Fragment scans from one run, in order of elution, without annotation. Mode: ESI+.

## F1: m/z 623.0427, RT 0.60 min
331.953 [7] | 393.968 [18] | 413.976 [9] | 415.971 [11] | 455.986 [13] | 475.994 [22] | 477.990 [33] | 540.006 [100] | 541.010 [10] | 558.017 [33]

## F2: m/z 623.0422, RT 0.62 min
331.954 [7] | 393.971 [22] | 413.976 [12] | 415.970 [16] | 455.986 [27] | 475.993 [23] | 477.988 [35] | 540.005 [100] | 541.010 [14] | 558.019 [28]

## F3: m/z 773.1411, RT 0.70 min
121.064 [42] | 122.067 [7] | 152.105 [100] | 153.109 [13] | 622.030 [5]

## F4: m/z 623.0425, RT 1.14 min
351.957 [7] | 393.970 [18] | 413.976 [11] | 415.970 [12] | 455.988 [16] | 475.991 [21] | 477.988 [42] | 540.007 [100] | 541.012 [16] | 558.019 [32]

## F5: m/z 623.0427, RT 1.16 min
331.952 [10] | 393.971 [24] | 413.976 [14] | 415.973 [16] | 455.986 [21] | 475.992 [20] | 477.990 [48] | 540.005 [100] | 541.009 [14] | 558.015 [43]

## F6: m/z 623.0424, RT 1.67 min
331.954 [8] | 393.968 [14] | 413.974 [12] | 415.973 [13] | 455.988 [15] | 475.992 [15] | 477.990 [35] | 540.007 [100] | 541.004 [10] | 558.017 [34]

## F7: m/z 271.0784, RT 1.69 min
84.957 [5] | 96.044 [16] | 112.019 [8] | 121.011 [8] | 140.015 [100] | 141.018 [8] | 142.012 [6] | 149.005 [8] | 158.926 [5] | 166.031 [20]

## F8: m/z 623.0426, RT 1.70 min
331.954 [8] | 393.969 [18] | 413.976 [12] | 415.973 [14] | 455.989 [17] | 475.992 [20] | 477.990 [29] | 540.005 [100] | 541.007 [12] | 558.016 [31]

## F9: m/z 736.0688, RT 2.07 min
115.035 [20] | 622.042 [14] | 644.009 [100] | 645.004 [17] | 646.028 [5] | 695.949 [6]

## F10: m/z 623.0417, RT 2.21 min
351.959 [8] | 393.971 [24] | 413.976 [14] | 415.972 [14] | 455.985 [15] | 475.991 [19] | 477.988 [41] | 540.006 [100] | 541.010 [11] | 558.014 [21]

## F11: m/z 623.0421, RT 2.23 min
331.951 [10] | 393.970 [12] | 413.974 [11] | 415.972 [11] | 455.986 [14] | 475.992 [18] | 477.987 [35] | 540.006 [100] | 541.010 [14] | 558.015 [30]

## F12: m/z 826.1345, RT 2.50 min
146.055 [6] | 188.068 [34] | 205.095 [23] | 206.094 [4] | 249.062 [4] | 622.026 [100] | 623.030 [20] | 643.998 [4] | 647.017 [4]

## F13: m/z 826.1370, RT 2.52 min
188.069 [25] | 189.071 [6] | 205.096 [23] | 249.054 [7] | 622.030 [100] | 623.029 [13] | 648.870 [5] | 685.354 [6]

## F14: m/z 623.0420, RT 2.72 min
393.971 [14] | 413.977 [12] | 415.968 [10] | 455.988 [14] | 457.984 [9] | 475.991 [19] | 477.991 [37] | 540.005 [100] | 541.010 [12] | 558.016 [31]

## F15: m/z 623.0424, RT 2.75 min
351.960 [9] | 393.969 [16] | 413.975 [12] | 415.968 [10] | 455.982 [13] | 475.995 [21] | 477.990 [33] | 540.007 [100] | 541.013 [11] | 558.019 [31]

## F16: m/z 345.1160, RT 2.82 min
83.058 [7] | 89.037 [10] | 117.032 [17] | 118.035 [9] | 145.027 [100] | 146.029 [9] | 149.059 [26] | 177.053 [84] | 178.058 [11] | 248.128 [9]

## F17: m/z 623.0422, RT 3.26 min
333.949 [6] | 393.971 [14] | 413.974 [11] | 415.971 [13] | 455.988 [16] | 475.991 [19] | 477.989 [37] | 540.006 [100] | 541.006 [14] | 558.017 [25]

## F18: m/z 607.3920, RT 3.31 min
169.132 [25] | 197.127 [70] | 213.122 [87] | 214.126 [12] | 296.196 [100] | 297.196 [14] | 312.192 [12] | 367.267 [17] | 395.265 [30] | 396.266 [12]

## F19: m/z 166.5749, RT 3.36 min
84.959 [57] | 109.043 [17] | 116.050 [17] | 135.047 [33] | 136.054 [99] | 148.053 [69] | 155.057 [50] | 161.024 [20] | 161.051 [20] | 163.065 [100]

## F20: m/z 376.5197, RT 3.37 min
131.000 [9] | 231.094 [6] | 245.105 [8] | 246.109 [27] | 288.149 [24] | 289.152 [100] | 332.139 [24] | 333.143 [98] | 334.143 [10] | 350.125 [8]

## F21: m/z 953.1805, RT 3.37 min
332.139 [100] | 333.142 [17] | 622.031 [11]

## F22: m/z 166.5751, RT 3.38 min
84.959 [100] | 109.045 [17] | 116.048 [17] | 128.047 [27] | 132.024 [17] | 135.047 [16] | 136.054 [71] | 148.055 [43] | 155.060 [25] | 163.065 [39]

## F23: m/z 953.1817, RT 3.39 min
288.151 [3] | 314.130 [4] | 332.139 [100] | 333.143 [25] | 334.146 [5] | 622.032 [13]

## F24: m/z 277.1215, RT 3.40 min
77.040 [4] | 84.044 [17] | 84.959 [12] | 103.054 [6] | 120.080 [100] | 121.084 [6] | 212.941 [4] | 223.025 [4] | 238.885 [3]

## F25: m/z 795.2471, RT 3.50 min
419.253 [98] | 456.752 [100]

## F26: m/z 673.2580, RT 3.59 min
203.051 [100] | 204.057 [9] | 415.171 [8] | 449.191 [16] | 493.181 [36] | 494.189 [7] | 511.190 [16] | 512.198 [6] | 629.258 [22] | 630.259 [7]

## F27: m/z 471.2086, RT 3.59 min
95.011 [20] | 105.069 [14] | 161.058 [100] | 175.074 [14] | 197.092 [15] | 205.049 [19] | 213.092 [17] | 215.104 [13] | 425.194 [71] | 426.197 [17]

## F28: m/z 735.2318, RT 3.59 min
525.184 [14] | 543.187 [58] | 544.194 [22] | 569.168 [38] | 570.173 [10] | 587.178 [100] | 588.182 [63] | 589.193 [11] | 689.213 [17] | 707.226 [20]

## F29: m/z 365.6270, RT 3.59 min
98.974 [78] | 105.068 [12] | 110.974 [14] | 116.985 [13] | 158.995 [100] | 161.058 [21] | 177.004 [45] | 195.014 [15] | 197.092 [12] | 364.125 [22]

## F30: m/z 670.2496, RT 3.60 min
203.051 [100] | 425.197 [14] | 427.216 [18] | 449.191 [26] | 471.195 [25] | 493.181 [32] | 511.195 [23] | 580.721 [15] | 622.026 [36] | 629.255 [41]

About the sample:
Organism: Homo sapiens
Instrument: maXis
Preparation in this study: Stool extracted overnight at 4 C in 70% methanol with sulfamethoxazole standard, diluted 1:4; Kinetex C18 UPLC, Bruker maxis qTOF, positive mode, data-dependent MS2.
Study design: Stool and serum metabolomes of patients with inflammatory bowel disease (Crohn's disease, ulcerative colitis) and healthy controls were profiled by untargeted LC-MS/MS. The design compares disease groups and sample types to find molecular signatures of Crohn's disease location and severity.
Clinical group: Crohn's disease
Material: feces
Study: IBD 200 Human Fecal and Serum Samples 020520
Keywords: human, fecal, IBD
